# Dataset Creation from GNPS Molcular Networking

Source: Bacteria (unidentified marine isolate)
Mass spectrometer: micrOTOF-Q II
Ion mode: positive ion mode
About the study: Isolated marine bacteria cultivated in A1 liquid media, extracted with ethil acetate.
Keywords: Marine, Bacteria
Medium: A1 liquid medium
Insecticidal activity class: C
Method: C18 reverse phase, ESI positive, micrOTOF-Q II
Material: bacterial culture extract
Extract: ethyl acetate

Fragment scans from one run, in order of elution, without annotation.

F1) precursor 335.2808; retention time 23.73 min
#m/z (Th)	height
333.199	999
319.273	749
271.221	720
154.066	676
288.273	661
168.057	632
299.089	632
101.028	617
100.078	588
130.040	514
317.275	514
318.260	485
287.171	397
282.049	309
239.848	294

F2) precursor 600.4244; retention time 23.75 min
#m/z (Th)	height
356.242	999
357.243	405
355.261	355
583.258	324
329.229	253
598.426	253
321.253	236
585.266	225
547.349	215
328.239	208
135.114	193
270.026	179
126.031	172
161.094	172
269.201	172
156.083	169
315.226	169
581.419	165
306.227	162
312.304	155
123.118	151
311.288	151

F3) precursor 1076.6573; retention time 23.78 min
#m/z (Th)	height
549.318	999
550.322	403
413.266	149
551.323	85
414.269	47

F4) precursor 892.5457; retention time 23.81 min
#m/z (Th)	height
549.308	999
105.069	932
877.553	264
876.494	253
605.239	232
550.343	211
352.288	190
637.361	186
878.530	183
544.369	169
373.280	165
417.286	148
404.933	144
759.403	144
771.433	144
292.048	141
350.133	141
370.287	141
431.280	137
657.421	137
548.115	134
348.145	130

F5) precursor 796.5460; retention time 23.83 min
#m/z (Th)	height
796.537	999
550.314	387
549.329	313
780.510	286
414.271	149
413.283	136
779.500	126
441.265	100
551.303	100
529.324	71
552.339	66
355.259	62
103.046	58
121.086	54
601.378	51
428.244	48
335.227	47
509.319	45
735.489	44
275.202	43
317.103	43
362.122	43

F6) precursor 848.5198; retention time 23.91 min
#m/z (Th)	height
105.069	999
832.494	596
848.518	589
299.258	274
833.493	233
106.069	144
728.416	139
522.271	127
103.052	104
357.209	98
834.492	98
831.479	95
374.217	72
131.075	68
550.312	66
373.210	62
727.428	60
327.191	54
329.186	54
520.198	53
639.331	45
133.105	42

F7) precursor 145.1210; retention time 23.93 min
#m/z (Th)	height
126.043	999
113.025	254
56.766	144
137.241	85
142.837	68

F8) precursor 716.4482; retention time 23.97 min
#m/z (Th)	height
716.442	999
105.068	542
699.404	490
700.418	254
101.057	228
595.338	171
515.337	141
713.441	124
373.212	116
596.349	113
121.060	99
714.456	94
106.072	85
147.081	64
275.182	49
701.418	49
103.052	45
309.186	42
102.066	39
376.263	38
333.225	36
700.593	34

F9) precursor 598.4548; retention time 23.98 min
#m/z (Th)	height
515.325	999
598.446	505
516.334	255
581.440	229
413.296	137
273.200	107
310.228	98
374.228	86
527.366	77
582.427	74
367.261	70
311.212	69
496.211	66
117.085	60
431.328	60
331.253	58
533.493	58
517.341	57
303.273	56
105.065	54
283.261	53
106.043	51

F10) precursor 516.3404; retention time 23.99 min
#m/z (Th)	height
516.334	999
413.263	405
414.272	70
358.274	36
357.280	25
463.323	22
288.077	22
351.245	21
309.260	20
359.276	18
431.287	17

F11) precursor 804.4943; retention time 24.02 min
#m/z (Th)	height
804.488	999
105.069	822
788.466	338
787.458	301
106.071	144
789.464	139
684.397	131
133.087	126
373.217	123
683.399	78
316.124	55
327.188	51
515.332	49
353.212	42
147.085	42
121.067	39
374.221	37
417.243	34
134.087	34
103.052	34

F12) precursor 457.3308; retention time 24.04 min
#m/z (Th)	height
355.262	999
356.261	225
285.241	135
105.069	97
457.334	76
455.272	56
337.244	45
107.088	42
